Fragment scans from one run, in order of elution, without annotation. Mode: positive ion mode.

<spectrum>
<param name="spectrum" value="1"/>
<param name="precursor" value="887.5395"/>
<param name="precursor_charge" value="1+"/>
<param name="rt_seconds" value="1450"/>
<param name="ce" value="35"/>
<mzs>350.163 418.281 515.292 532.414 609.320 645.501 694.379 722.325 740.595 869.546</mzs>
<intensities>25 18 69 56 100 16 49 56 49 81</intensities>
</spectrum>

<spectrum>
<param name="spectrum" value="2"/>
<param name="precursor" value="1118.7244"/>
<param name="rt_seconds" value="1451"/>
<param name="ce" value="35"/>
<mzs>775.912 794.472 846.430 901.132 924.157 956.555 989.055 1049.713 1074.232 1100.228</mzs>
<intensities>50 16 17 14 16 100 18 63 22 20</intensities>
</spectrum>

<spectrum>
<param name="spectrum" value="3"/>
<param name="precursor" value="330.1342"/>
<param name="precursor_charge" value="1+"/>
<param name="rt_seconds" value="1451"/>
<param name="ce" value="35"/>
<mzs>145.015 177.178</mzs>
<intensities>5 100</intensities>
</spectrum>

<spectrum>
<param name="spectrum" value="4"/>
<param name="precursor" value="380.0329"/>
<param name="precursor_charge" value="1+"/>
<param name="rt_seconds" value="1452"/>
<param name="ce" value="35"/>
<mzs>311.977</mzs>
<intensities>100</intensities>
</spectrum>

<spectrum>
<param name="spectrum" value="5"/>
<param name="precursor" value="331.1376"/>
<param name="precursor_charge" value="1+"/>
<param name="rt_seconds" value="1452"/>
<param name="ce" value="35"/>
<mzs>145.036 146.030 177.103 178.101</mzs>
<intensities>5 5 89 100</intensities>
</spectrum>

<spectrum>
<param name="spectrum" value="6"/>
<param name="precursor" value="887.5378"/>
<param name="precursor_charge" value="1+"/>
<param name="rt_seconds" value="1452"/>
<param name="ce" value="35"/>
<mzs>350.312 418.309 515.395 532.398 609.316 694.489 722.369 740.517 851.409 869.593</mzs>
<intensities>14 16 52 41 100 47 38 54 14 54</intensities>
</spectrum>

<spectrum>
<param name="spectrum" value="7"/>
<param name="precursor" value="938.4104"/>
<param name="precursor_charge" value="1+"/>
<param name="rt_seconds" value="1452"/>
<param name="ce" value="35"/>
<mzs>596.424 614.108 666.136 743.957 758.276 776.291 786.959 863.533 888.440 920.401</mzs>
<intensities>34 50 57 22 56 100 28 24 24 60</intensities>
</spectrum>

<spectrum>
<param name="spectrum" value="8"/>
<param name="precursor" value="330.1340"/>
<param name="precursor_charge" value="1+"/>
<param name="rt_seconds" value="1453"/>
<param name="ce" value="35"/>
<mzs>145.087 177.095</mzs>
<intensities>5 100</intensities>
</spectrum>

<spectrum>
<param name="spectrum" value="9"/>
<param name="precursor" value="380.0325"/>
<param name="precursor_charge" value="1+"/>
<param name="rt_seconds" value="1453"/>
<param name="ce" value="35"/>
<mzs>311.950</mzs>
<intensities>100</intensities>
</spectrum>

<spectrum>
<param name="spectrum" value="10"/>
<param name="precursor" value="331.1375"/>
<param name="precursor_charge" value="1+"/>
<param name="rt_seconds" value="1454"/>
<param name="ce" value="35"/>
<mzs>145.130 146.051 177.073 178.045</mzs>
<intensities>5 5 90 100</intensities>
</spectrum>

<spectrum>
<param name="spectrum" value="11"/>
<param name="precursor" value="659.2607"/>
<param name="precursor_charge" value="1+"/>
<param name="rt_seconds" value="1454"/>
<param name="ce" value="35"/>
<mzs>267.208 330.237 436.156 534.535 549.100 578.229 615.452 623.307 641.155 642.144</mzs>
<intensities>5 100 5 4 10 5 6 13 70 7</intensities>
</spectrum>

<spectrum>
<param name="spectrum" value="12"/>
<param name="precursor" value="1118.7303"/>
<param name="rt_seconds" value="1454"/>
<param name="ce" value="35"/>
<mzs>813.225 870.424 943.903 952.429 955.288 956.368 1028.427 1062.302 1080.196 1086.676</mzs>
<intensities>34 24 36 25 25 100 27 93 28 42</intensities>
</spectrum>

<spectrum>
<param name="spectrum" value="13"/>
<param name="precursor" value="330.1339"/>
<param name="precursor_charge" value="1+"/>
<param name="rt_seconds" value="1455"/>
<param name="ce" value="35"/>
<mzs>145.110 177.081</mzs>
<intensities>4 100</intensities>
</spectrum>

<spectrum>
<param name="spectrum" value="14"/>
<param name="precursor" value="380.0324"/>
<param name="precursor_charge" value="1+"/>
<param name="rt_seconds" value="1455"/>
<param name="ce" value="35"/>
<mzs>311.936</mzs>
<intensities>100</intensities>
</spectrum>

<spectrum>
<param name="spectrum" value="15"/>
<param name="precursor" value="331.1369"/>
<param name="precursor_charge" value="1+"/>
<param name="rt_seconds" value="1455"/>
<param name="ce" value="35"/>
<mzs>145.148 146.104 177.063 178.091</mzs>
<intensities>6 6 91 100</intensities>
</spectrum>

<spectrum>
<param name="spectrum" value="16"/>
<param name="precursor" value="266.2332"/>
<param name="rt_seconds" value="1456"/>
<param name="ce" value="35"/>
<mzs>166.015 167.067 173.937 201.992 223.882 230.092 238.010 238.943 248.194 249.288</mzs>
<intensities>18 8 7 68 5 5 100 5 13 21</intensities>
</spectrum>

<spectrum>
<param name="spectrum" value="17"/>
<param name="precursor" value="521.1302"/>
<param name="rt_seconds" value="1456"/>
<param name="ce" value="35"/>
<mzs>153.022 273.063 297.132 315.126 339.171 381.046 485.048 503.078</mzs>
<intensities>4 100 3 4 2 3 3 5</intensities>
</spectrum>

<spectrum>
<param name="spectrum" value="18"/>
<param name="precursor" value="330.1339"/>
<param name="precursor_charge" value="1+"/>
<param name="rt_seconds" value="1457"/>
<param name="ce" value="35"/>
<mzs>145.066 177.096</mzs>
<intensities>4 100</intensities>
</spectrum>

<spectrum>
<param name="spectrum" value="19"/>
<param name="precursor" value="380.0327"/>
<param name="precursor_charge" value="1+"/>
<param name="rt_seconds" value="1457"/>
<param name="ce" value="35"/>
<mzs>311.912</mzs>
<intensities>100</intensities>
</spectrum>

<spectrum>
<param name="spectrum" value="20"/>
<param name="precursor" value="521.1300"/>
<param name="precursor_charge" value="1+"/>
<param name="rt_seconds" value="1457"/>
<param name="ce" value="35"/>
<mzs>153.052 273.080 297.151 315.155 339.200 381.123 485.002 503.136</mzs>
<intensities>5 100 3 4 2 3 3 4</intensities>
</spectrum>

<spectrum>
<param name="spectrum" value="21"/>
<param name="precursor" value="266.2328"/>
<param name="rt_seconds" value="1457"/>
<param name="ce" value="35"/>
<mzs>166.091 167.084 173.935 201.965 222.831 237.992 238.999 248.226 249.067 258.310</mzs>
<intensities>9 10 11 59 6 100 5 15 26 4</intensities>
</spectrum>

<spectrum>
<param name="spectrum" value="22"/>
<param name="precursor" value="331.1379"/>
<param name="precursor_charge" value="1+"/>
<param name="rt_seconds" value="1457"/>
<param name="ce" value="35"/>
<mzs>145.108 146.103 177.105 178.083 313.247</mzs>
<intensities>5 5 82 100 2</intensities>
</spectrum>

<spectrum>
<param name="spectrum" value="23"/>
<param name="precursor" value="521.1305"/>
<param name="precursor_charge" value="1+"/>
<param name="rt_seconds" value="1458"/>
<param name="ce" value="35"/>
<mzs>153.149 273.093 297.187 315.062 381.100 485.086 502.933</mzs>
<intensities>5 100 2 3 3 3 4</intensities>
</spectrum>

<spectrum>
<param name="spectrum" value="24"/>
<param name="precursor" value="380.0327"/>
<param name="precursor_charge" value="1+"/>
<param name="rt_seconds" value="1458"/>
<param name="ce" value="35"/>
<mzs>311.925</mzs>
<intensities>100</intensities>
</spectrum>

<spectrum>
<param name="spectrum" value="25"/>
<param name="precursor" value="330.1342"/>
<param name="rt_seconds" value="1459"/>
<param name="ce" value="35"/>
<mzs>145.084 177.107</mzs>
<intensities>5 100</intensities>
</spectrum>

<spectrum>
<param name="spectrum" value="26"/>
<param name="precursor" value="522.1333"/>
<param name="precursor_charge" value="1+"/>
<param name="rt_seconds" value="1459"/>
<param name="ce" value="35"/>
<mzs>153.083 273.147 274.122 298.138 315.109 316.160 382.144 486.065 503.105 504.121</mzs>
<intensities>8 100 90 3 4 5 4 5 3 6</intensities>
</spectrum>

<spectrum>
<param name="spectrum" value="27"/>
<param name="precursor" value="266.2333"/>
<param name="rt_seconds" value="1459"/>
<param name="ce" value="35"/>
<mzs>166.037 167.048 174.104 202.078 222.907 238.050 248.226 249.102 256.763 258.078</mzs>
<intensities>21 7 9 69 5 100 9 4 5 4</intensities>
</spectrum>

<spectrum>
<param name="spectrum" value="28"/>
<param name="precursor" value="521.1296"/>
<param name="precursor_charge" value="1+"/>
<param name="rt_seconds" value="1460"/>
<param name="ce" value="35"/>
<mzs>152.996 273.102 297.153 315.174 339.158 381.196 485.039 503.053</mzs>
<intensities>5 100 3 4 2 3 2 3</intensities>
</spectrum>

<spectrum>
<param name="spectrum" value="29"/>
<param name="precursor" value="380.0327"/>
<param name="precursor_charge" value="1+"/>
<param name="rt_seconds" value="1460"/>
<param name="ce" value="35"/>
<mzs>311.908</mzs>
<intensities>100</intensities>
</spectrum>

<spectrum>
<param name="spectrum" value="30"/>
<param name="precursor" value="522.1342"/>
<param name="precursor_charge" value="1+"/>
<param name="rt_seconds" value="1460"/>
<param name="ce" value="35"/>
<mzs>153.034 154.157 273.070 274.117 315.172 316.180 340.194 382.163 486.009 504.030</mzs>
<intensities>7 2 71 100 2 4 2 5 4 6</intensities>
</spectrum>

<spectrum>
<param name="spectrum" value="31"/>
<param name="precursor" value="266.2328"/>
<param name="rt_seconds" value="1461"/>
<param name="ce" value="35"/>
<mzs>166.056 167.136 173.923 202.062 222.960 238.023 248.304 249.239 256.791 257.808</mzs>
<intensities>7 8 8 56 7 100 9 18 6 8</intensities>
</spectrum>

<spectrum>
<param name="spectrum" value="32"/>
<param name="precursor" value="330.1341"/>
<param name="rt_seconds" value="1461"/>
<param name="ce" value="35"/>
<mzs>145.113 177.076</mzs>
<intensities>5 100</intensities>
</spectrum>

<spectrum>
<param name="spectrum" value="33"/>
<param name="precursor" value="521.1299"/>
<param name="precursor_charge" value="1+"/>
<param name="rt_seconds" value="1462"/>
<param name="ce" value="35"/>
<mzs>153.133 273.099 297.209 315.175 381.223 485.160 503.003</mzs>
<intensities>5 100 2 3 3 2 4</intensities>
</spectrum>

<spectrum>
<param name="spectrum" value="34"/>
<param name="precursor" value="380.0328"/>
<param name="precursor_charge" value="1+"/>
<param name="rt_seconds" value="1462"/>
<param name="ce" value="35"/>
<mzs>311.956</mzs>
<intensities>100</intensities>
</spectrum>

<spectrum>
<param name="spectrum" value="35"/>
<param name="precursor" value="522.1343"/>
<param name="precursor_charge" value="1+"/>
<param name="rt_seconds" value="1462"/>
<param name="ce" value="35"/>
<mzs>152.994 273.089 274.081 298.146 315.171 316.124 340.230 382.145 486.140 504.004</mzs>
<intensities>6 73 100 4 2 3 3 4 4 6</intensities>
</spectrum>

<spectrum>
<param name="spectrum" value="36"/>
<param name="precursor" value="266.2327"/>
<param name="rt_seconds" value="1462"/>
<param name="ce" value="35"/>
<mzs>166.123 167.020 173.979 195.062 201.962 238.055 248.161 249.080 250.054 257.949</mzs>
<intensities>14 7 7 5 60 100 8 14 4 4</intensities>
</spectrum>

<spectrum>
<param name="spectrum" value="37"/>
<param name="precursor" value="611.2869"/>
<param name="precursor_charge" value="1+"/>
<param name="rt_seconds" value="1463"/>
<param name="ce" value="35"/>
<mzs>195.151 369.396 397.251 398.278 399.257 438.135 448.154 449.217 450.244 579.276</mzs>
<intensities>9 10 36 66 85 13 17 69 100 44</intensities>
</spectrum>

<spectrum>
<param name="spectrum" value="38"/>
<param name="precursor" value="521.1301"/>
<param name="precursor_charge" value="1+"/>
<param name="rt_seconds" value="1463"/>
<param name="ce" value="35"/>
<mzs>153.099 273.089 297.097 315.094 339.239 381.179 503.090</mzs>
<intensities>5 100 3 4 2 3 4</intensities>
</spectrum>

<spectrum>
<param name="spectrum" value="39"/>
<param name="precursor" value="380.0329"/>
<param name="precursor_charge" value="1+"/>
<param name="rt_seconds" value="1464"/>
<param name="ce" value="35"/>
<mzs>311.973</mzs>
<intensities>100</intensities>
</spectrum>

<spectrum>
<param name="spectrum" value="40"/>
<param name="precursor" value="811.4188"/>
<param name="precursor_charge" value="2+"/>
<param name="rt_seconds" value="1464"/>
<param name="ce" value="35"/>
<mzs>666.201 680.365 722.835 736.885 788.374 793.621 1164.584 1165.538 1166.489 1222.572</mzs>
<intensities>12 55 12 100 17 8 7 14 7 7</intensities>
</spectrum>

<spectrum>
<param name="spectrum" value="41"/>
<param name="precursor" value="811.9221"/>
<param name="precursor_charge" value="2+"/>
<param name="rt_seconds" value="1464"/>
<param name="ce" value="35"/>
<mzs>666.236 680.147 680.797 681.451 723.489 737.154 737.990 788.985 1165.510 1166.518</mzs>
<intensities>8 15 28 12 9 100 21 19 11 14</intensities>
</spectrum>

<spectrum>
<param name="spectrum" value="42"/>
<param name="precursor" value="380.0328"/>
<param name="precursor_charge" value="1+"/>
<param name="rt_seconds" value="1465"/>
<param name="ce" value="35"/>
<mzs>311.915</mzs>
<intensities>100</intensities>
</spectrum>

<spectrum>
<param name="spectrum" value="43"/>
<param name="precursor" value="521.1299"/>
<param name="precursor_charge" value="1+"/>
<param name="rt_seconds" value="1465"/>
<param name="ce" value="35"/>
<mzs>153.027 273.068 297.151 315.182 339.109 381.148 484.990 502.977</mzs>
<intensities>5 100 3 3 2 3 2 4</intensities>
</spectrum>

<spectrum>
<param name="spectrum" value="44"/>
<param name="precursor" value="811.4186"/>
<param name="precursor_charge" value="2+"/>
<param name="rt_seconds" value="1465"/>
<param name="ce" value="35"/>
<mzs>666.484 680.389 722.988 736.943 788.339 789.023 793.595 1066.437 1165.503 1222.489</mzs>
<intensities>9 45 12 100 14 8 9 6 18 6</intensities>
</spectrum>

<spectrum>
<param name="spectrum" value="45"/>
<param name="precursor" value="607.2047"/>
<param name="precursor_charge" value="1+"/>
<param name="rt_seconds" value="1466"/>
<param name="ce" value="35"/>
<mzs>273.131 315.100 339.163 363.282 381.086 395.250 396.334 552.998 571.061 589.064</mzs>
<intensities>27 6 5 10 5 100 5 4 5 34</intensities>
</spectrum>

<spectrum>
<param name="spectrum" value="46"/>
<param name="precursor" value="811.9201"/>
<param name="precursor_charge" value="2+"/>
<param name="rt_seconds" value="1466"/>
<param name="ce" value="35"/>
<mzs>666.637 680.191 680.972 723.296 736.646 737.445 789.022 794.513 1165.469 1166.512</mzs>
<intensities>16 25 40 12 31 100 21 6 12 15</intensities>
</spectrum>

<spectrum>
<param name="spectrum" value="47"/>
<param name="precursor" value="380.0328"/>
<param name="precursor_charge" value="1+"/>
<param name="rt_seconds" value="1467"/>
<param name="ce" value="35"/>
<mzs>311.927</mzs>
<intensities>100</intensities>
</spectrum>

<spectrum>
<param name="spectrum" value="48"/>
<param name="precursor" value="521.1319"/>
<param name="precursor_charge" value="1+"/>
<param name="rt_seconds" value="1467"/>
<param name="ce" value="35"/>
<mzs>153.107 273.050 297.129 315.044 339.138 381.101 485.107 503.043</mzs>
<intensities>5 100 2 4 2 4 3 6</intensities>
</spectrum>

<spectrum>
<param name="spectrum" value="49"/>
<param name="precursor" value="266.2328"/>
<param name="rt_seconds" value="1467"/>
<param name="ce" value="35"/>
<mzs>166.099 167.055 174.096 202.103 220.192 221.035 238.013 248.166 249.076 257.323</mzs>
<intensities>9 5 7 48 3 2 100 12 6 16</intensities>
</spectrum>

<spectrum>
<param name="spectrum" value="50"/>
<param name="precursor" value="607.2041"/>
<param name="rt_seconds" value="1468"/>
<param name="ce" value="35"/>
<mzs>273.203 315.181 339.047 363.256 381.086 395.286 396.364 571.070 575.397 589.016</mzs>
<intensities>32 4 3 9 4 100 5 6 3 29</intensities>
</spectrum>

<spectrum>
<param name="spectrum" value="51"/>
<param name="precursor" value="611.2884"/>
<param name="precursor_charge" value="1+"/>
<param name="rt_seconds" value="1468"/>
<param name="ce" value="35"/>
<mzs>195.062 367.251 397.248 398.274 399.276 437.293 448.215 449.236 450.246 579.289</mzs>
<intensities>13 12 35 61 91 12 18 64 100 46</intensities>
</spectrum>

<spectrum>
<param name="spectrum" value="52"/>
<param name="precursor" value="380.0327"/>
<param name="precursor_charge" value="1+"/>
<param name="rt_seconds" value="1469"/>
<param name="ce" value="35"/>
<mzs>311.972</mzs>
<intensities>100</intensities>
</spectrum>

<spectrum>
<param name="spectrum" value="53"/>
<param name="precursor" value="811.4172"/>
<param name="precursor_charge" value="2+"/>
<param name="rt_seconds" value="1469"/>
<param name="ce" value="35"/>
<mzs>666.279 680.250 680.967 722.762 736.794 737.470 788.486 1066.506 1164.552 1165.508</mzs>
<intensities>12 52 15 12 100 32 25 7 7 17</intensities>
</spectrum>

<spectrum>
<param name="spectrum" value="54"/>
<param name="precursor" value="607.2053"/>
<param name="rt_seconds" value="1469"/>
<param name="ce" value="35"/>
<mzs>273.183 363.220 380.994 395.213 396.325 571.097 575.287 588.966</mzs>
<intensities>20 8 2 100 6 3 3 13</intensities>
</spectrum>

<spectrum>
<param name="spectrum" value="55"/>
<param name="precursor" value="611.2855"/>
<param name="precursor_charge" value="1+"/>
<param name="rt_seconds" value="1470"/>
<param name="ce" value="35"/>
<mzs>195.102 369.192 397.201 398.206 399.338 438.231 448.155 449.226 450.213 579.178</mzs>
<intensities>9 11 40 59 86 12 20 58 100 42</intensities>
</spectrum>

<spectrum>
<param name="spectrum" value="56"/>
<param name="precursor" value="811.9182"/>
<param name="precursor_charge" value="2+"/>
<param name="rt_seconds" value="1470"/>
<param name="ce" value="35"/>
<mzs>666.955 680.342 681.055 723.596 736.647 737.353 738.058 788.854 1165.547 1166.526</mzs>
<intensities>13 44 45 16 45 100 31 21 16 18</intensities>
</spectrum>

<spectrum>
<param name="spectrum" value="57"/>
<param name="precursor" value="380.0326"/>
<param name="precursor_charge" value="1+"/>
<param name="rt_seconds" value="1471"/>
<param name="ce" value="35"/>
<mzs>311.931</mzs>
<intensities>100</intensities>
</spectrum>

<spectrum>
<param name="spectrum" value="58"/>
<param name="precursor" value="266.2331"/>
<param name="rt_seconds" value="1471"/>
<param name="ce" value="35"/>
<mzs>137.991 166.047 167.007 174.133 201.984 222.233 237.948 239.060 248.074 249.227</mzs>
<intensities>4 7 7 6 55 3 100 4 5 28</intensities>
</spectrum>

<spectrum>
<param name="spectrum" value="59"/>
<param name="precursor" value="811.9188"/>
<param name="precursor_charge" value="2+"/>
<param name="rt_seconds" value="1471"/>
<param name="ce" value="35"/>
<mzs>666.650 680.275 681.067 723.172 736.610 737.430 788.919 794.502 1165.447 1166.513</mzs>
<intensities>15 34 41 16 30 100 29 12 11 15</intensities>
</spectrum>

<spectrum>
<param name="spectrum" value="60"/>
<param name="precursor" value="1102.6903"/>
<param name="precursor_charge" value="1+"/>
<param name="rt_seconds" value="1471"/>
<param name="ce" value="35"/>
<mzs>485.471 486.331 607.242 647.262 648.301 665.249 666.310 893.327 1044.302 1084.454</mzs>
<intensities>22 29 18 30 35 100 100 14 30 77</intensities>
</spectrum>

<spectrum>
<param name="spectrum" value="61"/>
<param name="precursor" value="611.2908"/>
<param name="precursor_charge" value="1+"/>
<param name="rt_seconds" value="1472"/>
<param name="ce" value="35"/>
<mzs>195.096 367.214 397.251 398.261 399.319 438.294 448.293 449.262 450.232 579.303</mzs>
<intensities>13 12 29 61 91 12 20 60 100 44</intensities>
</spectrum>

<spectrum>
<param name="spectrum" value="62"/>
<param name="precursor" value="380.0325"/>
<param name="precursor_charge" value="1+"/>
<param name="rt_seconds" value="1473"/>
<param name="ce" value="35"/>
<mzs>311.944</mzs>
<intensities>100</intensities>
</spectrum>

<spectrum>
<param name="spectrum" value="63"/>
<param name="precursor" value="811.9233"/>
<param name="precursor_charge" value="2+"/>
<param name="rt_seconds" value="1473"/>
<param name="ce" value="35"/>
<mzs>666.889 680.293 681.028 723.416 736.675 737.545 788.938 794.425 1165.680 1166.517</mzs>
<intensities>10 22 36 9 32 100 27 10 11 15</intensities>
</spectrum>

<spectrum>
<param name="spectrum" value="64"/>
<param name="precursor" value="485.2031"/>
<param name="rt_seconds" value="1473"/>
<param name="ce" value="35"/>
<mzs>159.190 173.093 201.212 219.198 237.191 406.126 441.160 449.345 466.986 476.043</mzs>
<intensities>6 7 10 45 100 4 17 9 76 7</intensities>
</spectrum>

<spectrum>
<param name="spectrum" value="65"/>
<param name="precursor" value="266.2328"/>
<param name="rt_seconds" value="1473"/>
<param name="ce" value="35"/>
<mzs>138.122 166.112 167.079 173.935 194.957 202.064 203.153 230.060 238.017 249.252</mzs>
<intensities>4 11 4 9 4 54 3 5 100 11</intensities>
</spectrum>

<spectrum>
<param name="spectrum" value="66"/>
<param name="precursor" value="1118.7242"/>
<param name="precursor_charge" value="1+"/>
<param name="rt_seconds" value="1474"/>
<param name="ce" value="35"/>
<mzs>545.155 711.066 794.466 856.476 886.583 955.388 956.398 962.919 1042.750 1100.496</mzs>
<intensities>21 24 35 26 26 19 100 28 18 31</intensities>
</spectrum>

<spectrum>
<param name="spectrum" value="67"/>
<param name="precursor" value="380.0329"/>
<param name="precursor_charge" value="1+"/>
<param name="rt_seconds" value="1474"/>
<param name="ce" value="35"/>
<mzs>311.896</mzs>
<intensities>100</intensities>
</spectrum>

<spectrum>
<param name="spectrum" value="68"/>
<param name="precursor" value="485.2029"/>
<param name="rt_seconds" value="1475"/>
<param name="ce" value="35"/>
<mzs>173.044 191.211 201.151 219.194 237.145 405.673 424.097 441.288 448.812 466.909</mzs>
<intensities>8 9 15 74 100 8 15 12 19 82</intensities>
</spectrum>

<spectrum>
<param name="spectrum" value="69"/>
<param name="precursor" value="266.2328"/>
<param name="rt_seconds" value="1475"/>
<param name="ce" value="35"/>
<mzs>119.067 166.062 167.164 174.020 195.181 201.989 223.162 237.988 239.103 249.197</mzs>
<intensities>3 15 12 6 5 64 3 100 4 18</intensities>
</spectrum>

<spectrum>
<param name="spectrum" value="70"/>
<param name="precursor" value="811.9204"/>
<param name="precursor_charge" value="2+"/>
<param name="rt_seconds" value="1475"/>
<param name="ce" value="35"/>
<mzs>667.054 680.211 680.942 723.500 736.787 737.520 788.839 794.059 1165.535 1166.517</mzs>
<intensities>10 23 48 12 46 100 23 12 12 14</intensities>
</spectrum>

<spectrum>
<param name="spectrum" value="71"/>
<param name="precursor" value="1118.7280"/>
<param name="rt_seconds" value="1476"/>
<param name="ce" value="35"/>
<mzs>485.181 507.049 680.296 692.088 841.955 938.432 956.685 1015.353 1064.169 1085.873</mzs>
<intensities>22 25 36 19 36 35 34 15 19 100</intensities>
</spectrum>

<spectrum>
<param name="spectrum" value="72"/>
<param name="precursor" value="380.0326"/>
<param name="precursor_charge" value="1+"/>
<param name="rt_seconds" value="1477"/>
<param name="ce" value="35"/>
<mzs>312.036</mzs>
<intensities>100</intensities>
</spectrum>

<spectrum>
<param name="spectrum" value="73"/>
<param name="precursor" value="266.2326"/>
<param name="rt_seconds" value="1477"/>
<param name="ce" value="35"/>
<mzs>166.092 166.970 174.034 195.128 202.006 203.142 223.031 237.966 248.097 249.207</mzs>
<intensities>9 12 9 7 61 6 4 100 11 14</intensities>
</spectrum>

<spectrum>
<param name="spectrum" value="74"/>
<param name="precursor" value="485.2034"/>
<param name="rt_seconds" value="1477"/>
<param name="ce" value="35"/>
<mzs>173.175 191.224 219.193 237.197 289.183 395.376 424.347 441.196 449.083 467.130</mzs>
<intensities>14 27 44 63 14 24 12 21 17 100</intensities>
</spectrum>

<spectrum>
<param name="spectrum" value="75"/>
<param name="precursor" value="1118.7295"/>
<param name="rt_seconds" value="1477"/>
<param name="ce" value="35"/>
<mzs>502.181 776.471 838.743 921.600 956.394 998.662 1020.354 1082.326 1086.066 1100.550</mzs>
<intensities>39 23 15 17 100 28 33 48 74 35</intensities>
</spectrum>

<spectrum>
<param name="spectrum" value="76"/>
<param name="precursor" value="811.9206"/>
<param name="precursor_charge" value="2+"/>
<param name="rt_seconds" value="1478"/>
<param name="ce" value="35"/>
<mzs>666.964 680.750 681.388 723.397 736.745 737.373 738.016 789.017 1165.577 1166.513</mzs>
<intensities>13 57 16 18 46 100 20 24 15 20</intensities>
</spectrum>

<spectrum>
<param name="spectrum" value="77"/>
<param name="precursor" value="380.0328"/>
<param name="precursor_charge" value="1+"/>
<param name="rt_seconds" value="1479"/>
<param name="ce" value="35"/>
<mzs>311.961</mzs>
<intensities>100</intensities>
</spectrum>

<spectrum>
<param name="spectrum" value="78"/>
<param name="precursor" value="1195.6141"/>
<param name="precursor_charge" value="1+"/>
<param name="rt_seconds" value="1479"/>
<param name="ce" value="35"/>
<mzs>555.302 603.510 750.179 798.720 904.000 948.694 989.286 1033.427 1159.149 1167.480</mzs>
<intensities>69 43 19 71 46 100 28 79 76 19</intensities>
</spectrum>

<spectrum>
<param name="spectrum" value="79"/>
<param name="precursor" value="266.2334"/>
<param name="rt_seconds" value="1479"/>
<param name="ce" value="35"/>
<mzs>165.966 167.057 174.072 202.052 222.138 238.031 239.187 248.000 249.145</mzs>
<intensities>4 4 5 44 2 100 3 6 10</intensities>
</spectrum>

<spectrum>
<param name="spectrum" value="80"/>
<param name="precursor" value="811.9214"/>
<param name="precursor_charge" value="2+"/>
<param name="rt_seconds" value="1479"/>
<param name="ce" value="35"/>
<mzs>666.917 680.634 681.445 723.186 736.673 737.410 788.955 794.069 1165.611 1166.503</mzs>
<intensities>14 60 12 16 33 100 26 12 14 15</intensities>
</spectrum>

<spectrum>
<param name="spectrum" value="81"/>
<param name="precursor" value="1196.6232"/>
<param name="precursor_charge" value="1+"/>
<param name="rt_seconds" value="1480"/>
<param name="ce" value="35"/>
<mzs>540.419 710.138 736.857 750.355 872.337 1004.029 1004.719 1016.310 1160.137 1178.555</mzs>
<intensities>27 32 33 30 100 43 42 18 52 51</intensities>
</spectrum>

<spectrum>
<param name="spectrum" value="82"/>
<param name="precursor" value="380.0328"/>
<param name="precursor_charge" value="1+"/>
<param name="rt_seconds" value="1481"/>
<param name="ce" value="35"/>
<mzs>311.924</mzs>
<intensities>100</intensities>
</spectrum>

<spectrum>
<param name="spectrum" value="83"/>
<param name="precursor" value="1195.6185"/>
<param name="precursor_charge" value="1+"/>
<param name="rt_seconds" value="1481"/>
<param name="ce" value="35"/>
<mzs>645.460 810.414 842.202 871.309 877.289 903.028 1033.759 1063.186 1151.360 1175.203</mzs>
<intensities>30 9 11 17 36 20 33 23 10 100</intensities>
</spectrum>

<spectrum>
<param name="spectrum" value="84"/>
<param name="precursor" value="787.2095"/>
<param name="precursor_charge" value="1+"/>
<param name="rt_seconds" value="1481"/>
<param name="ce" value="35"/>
<mzs>315.221 339.098 503.135 504.816 521.137 538.385 624.463 743.447 750.910 768.926</mzs>
<intensities>43 28 31 33 80 41 38 74 41 100</intensities>
</spectrum>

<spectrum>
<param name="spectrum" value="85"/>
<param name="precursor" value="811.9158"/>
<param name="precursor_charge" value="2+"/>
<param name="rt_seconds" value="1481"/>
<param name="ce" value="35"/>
<mzs>667.015 680.588 681.436 723.586 736.743 737.510 788.954 794.206 1165.543 1166.509</mzs>
<intensities>10 62 11 14 50 100 32 13 13 17</intensities>
</spectrum>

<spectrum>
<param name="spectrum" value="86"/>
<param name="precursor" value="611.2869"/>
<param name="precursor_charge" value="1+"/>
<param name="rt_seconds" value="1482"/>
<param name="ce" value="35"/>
<mzs>195.052 397.217 398.238 399.215 437.301 438.270 448.211 449.247 450.314 579.254</mzs>
<intensities>15 33 70 87 13 12 18 69 100 47</intensities>
</spectrum>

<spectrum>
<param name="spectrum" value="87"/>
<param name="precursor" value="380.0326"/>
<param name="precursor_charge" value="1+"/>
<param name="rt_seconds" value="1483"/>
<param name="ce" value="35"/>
<mzs>311.934</mzs>
<intensities>100</intensities>
</spectrum>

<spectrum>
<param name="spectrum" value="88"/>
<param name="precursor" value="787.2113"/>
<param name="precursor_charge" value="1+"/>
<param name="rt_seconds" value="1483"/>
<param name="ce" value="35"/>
<mzs>502.921 521.106 538.504 544.706 562.880 732.981 743.353 750.558 768.300 769.149</mzs>
<intensities>63 99 35 32 44 41 100 33 42 60</intensities>
</spectrum>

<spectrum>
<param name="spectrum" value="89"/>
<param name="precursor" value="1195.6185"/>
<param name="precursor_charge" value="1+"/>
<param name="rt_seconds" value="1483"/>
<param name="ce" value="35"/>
<mzs>588.604 673.187 811.137 928.404 1033.837 1140.997 1145.455 1159.435 1163.439 1177.473</mzs>
<intensities>14 100 73 31 25 92 48 42 32 32</intensities>
</spectrum>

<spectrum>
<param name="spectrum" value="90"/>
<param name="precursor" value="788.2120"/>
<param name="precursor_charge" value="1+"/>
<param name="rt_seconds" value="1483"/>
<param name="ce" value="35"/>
<mzs>521.783 546.167 625.947 634.398 680.288 702.572 726.092 743.508 744.531 769.920</mzs>
<intensities>41 32 50 48 52 56 36 66 43 100</intensities>
</spectrum>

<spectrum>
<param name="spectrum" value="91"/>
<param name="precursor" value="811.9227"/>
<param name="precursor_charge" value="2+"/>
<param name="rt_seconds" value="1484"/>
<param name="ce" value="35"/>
<mzs>666.996 680.099 680.881 723.502 736.743 737.391 738.041 789.024 1165.441 1166.551</mzs>
<intensities>14 21 61 15 44 100 26 29 13 23</intensities>
</spectrum>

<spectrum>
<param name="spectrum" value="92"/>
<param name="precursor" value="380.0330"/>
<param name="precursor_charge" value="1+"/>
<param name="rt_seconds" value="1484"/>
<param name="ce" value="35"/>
<mzs>311.923</mzs>
<intensities>100</intensities>
</spectrum>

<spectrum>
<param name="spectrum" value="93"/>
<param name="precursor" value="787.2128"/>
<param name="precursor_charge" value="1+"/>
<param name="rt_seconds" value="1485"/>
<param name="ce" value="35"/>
<mzs>381.058 521.011 538.818 562.961 625.591 664.410 742.174 743.393 751.317 768.880</mzs>
<intensities>20 78 46 58 23 21 44 100 35 58</intensities>
</spectrum>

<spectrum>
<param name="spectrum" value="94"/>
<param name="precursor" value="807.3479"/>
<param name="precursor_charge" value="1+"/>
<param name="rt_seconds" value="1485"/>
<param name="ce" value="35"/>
<mzs>613.148 634.244 645.152 652.192 684.176 731.292 739.113 757.162 775.183 789.173</mzs>
<intensities>28 3 16 9 9 3 4 35 100 21</intensities>
</spectrum>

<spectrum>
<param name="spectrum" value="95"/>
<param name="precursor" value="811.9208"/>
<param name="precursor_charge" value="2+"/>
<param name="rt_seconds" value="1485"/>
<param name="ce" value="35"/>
<mzs>666.935 679.983 680.701 723.545 736.799 737.502 788.806 794.171 1165.615 1166.550</mzs>
<intensities>11 14 46 17 47 100 19 11 12 14</intensities>
</spectrum>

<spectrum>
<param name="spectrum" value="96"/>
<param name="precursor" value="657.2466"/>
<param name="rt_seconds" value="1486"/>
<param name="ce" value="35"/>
<mzs>195.174 445.521 466.165 482.231 495.064 507.198 553.312 583.871 621.159 638.980</mzs>
<intensities>3 4 7 5 4 3 5 2 14 100</intensities>
</spectrum>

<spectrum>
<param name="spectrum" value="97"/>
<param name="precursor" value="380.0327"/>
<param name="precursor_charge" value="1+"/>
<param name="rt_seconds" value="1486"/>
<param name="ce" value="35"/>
<mzs>311.938</mzs>
<intensities>100</intensities>
</spectrum>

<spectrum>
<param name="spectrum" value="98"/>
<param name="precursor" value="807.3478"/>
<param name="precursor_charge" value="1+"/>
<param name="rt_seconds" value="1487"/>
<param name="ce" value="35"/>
<mzs>613.189 645.224 652.295 684.168 739.291 757.269 775.183 789.327</mzs>
<intensities>35 24 6 8 3 14 100 9</intensities>
</spectrum>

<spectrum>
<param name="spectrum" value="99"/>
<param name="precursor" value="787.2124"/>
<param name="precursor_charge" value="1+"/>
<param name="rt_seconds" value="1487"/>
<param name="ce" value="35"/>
<mzs>273.147 485.031 521.006 539.672 607.375 625.389 705.893 743.351 751.310 769.144</mzs>
<intensities>29 51 55 32 20 29 30 33 24 100</intensities>
</spectrum>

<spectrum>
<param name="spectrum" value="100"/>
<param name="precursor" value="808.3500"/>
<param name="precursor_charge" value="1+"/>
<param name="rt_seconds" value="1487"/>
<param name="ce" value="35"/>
<mzs>613.442 614.361 645.088 646.169 653.181 685.243 758.321 775.633 776.298 790.233</mzs>
<intensities>12 24 3 22 4 8 9 15 100 7</intensities>
</spectrum>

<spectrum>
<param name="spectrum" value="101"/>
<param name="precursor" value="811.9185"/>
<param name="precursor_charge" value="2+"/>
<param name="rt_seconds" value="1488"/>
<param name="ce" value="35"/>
<mzs>666.850 680.178 680.834 723.297 736.642 737.444 788.815 794.175 1165.523 1166.547</mzs>
<intensities>10 23 37 14 30 100 20 9 12 14</intensities>
</spectrum>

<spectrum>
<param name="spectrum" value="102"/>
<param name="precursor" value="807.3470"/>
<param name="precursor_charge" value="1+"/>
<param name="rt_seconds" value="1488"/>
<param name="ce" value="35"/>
<mzs>613.203 645.145 652.119 684.254 757.218 775.195 789.273</mzs>
<intensities>31 19 4 7 6 100 4</intensities>
</spectrum>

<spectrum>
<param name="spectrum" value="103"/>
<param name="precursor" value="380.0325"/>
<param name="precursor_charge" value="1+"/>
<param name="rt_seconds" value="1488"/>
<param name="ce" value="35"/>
<mzs>311.950</mzs>
<intensities>100</intensities>
</spectrum>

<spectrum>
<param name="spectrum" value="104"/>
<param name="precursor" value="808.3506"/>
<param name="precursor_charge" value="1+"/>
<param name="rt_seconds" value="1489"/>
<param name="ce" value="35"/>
<mzs>613.142 614.260 645.159 646.255 653.188 685.168 758.345 776.149 790.077</mzs>
<intensities>8 26 3 17 4 5 4 100 3</intensities>
</spectrum>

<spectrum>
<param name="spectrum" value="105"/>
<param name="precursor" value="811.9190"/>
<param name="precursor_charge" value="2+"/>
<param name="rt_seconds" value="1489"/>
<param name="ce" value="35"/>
<mzs>666.963 680.175 680.920 723.570 736.692 737.430 788.776 794.050 1165.615 1166.531</mzs>
<intensities>15 22 39 11 32 100 18 13 11 12</intensities>
</spectrum>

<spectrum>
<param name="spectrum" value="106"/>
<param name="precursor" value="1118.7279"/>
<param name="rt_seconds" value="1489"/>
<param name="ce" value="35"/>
<mzs>654.193 714.001 904.691 924.343 943.879 983.252 996.172 1019.531 1064.417 1100.471</mzs>
<intensities>47 38 49 64 85 100 83 81 48 59</intensities>
</spectrum>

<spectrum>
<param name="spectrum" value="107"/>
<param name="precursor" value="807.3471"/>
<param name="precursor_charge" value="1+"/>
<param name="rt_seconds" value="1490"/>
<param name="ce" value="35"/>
<mzs>490.206 612.651 613.329 645.176 652.224 684.117 757.180 775.173</mzs>
<intensities>2 2 28 15 5 6 3 100</intensities>
</spectrum>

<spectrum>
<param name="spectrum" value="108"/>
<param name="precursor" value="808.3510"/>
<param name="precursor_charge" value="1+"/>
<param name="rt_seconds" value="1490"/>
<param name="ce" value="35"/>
<mzs>613.153 614.223 645.241 646.183 653.239 685.205 758.214 775.567 776.254 790.141</mzs>
<intensities>7 29 5 13 5 5 4 12 100 2</intensities>
</spectrum>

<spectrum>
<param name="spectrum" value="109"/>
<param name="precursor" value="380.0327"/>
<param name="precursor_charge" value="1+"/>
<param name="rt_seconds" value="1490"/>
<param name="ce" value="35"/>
<mzs>311.930</mzs>
<intensities>100</intensities>
</spectrum>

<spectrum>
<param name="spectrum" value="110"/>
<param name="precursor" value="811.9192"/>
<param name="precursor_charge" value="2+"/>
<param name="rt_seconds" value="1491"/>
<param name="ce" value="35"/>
<mzs>666.688 680.193 680.944 723.388 736.688 737.452 788.959 794.558 1165.582 1166.544</mzs>
<intensities>17 31 53 13 52 100 28 11 12 19</intensities>
</spectrum>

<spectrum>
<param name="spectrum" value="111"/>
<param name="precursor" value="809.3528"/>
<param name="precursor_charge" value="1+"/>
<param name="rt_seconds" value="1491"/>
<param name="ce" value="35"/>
<mzs>613.434 614.257 615.290 646.233 647.191 686.155 759.183 775.334 776.273 777.249</mzs>
<intensities>9 23 26 11 13 4 5 5 60 100</intensities>
</spectrum>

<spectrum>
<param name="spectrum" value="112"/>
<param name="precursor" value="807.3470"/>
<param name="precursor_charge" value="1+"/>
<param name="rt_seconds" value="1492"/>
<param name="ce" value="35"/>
<mzs>613.280 645.258 652.248 684.218 757.249 775.276</mzs>
<intensities>30 12 3 6 4 100</intensities>
</spectrum>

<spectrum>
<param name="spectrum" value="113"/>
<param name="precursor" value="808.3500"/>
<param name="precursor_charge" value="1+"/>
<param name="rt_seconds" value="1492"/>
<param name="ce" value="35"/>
<mzs>613.705 614.314 645.333 646.237 653.175 685.307 758.230 776.137 790.062</mzs>
<intensities>12 15 3 12 4 5 3 100 2</intensities>
</spectrum>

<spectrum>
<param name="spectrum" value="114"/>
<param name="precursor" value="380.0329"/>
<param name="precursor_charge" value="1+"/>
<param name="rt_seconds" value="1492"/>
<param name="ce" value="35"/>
<mzs>311.950</mzs>
<intensities>100</intensities>
</spectrum>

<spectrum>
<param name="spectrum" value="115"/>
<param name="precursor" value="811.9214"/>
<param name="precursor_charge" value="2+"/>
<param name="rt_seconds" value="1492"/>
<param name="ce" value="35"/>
<mzs>666.951 680.596 681.421 723.428 737.120 737.898 788.871 794.122 802.627 1166.515</mzs>
<intensities>9 48 12 11 100 21 19 9 7 11</intensities>
</spectrum>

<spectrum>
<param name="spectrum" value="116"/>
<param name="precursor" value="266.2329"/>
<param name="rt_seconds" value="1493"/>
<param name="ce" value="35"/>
<mzs>166.002 166.976 174.044 202.007 203.112 230.067 238.105 239.141 248.231 249.124</mzs>
<intensities>10 8 7 37 4 3 100 2 4 12</intensities>
</spectrum>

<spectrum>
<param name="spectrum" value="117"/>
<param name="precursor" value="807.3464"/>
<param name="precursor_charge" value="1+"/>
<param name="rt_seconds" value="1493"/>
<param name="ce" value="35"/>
<mzs>522.130 613.246 645.108 652.290 684.138 757.263 775.208 789.070</mzs>
<intensities>2 32 16 5 5 5 100 3</intensities>
</spectrum>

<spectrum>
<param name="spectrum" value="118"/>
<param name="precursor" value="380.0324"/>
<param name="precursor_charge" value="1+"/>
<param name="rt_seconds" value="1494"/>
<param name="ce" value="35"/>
<mzs>312.000</mzs>
<intensities>100</intensities>
</spectrum>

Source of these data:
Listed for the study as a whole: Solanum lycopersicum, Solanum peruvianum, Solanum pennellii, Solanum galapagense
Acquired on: LTQ-FT (Thermo Fisher Scientific)
Sample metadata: tissue: fruit; cultivar: LA1589; organism: Solanum pimpinellifolium
Data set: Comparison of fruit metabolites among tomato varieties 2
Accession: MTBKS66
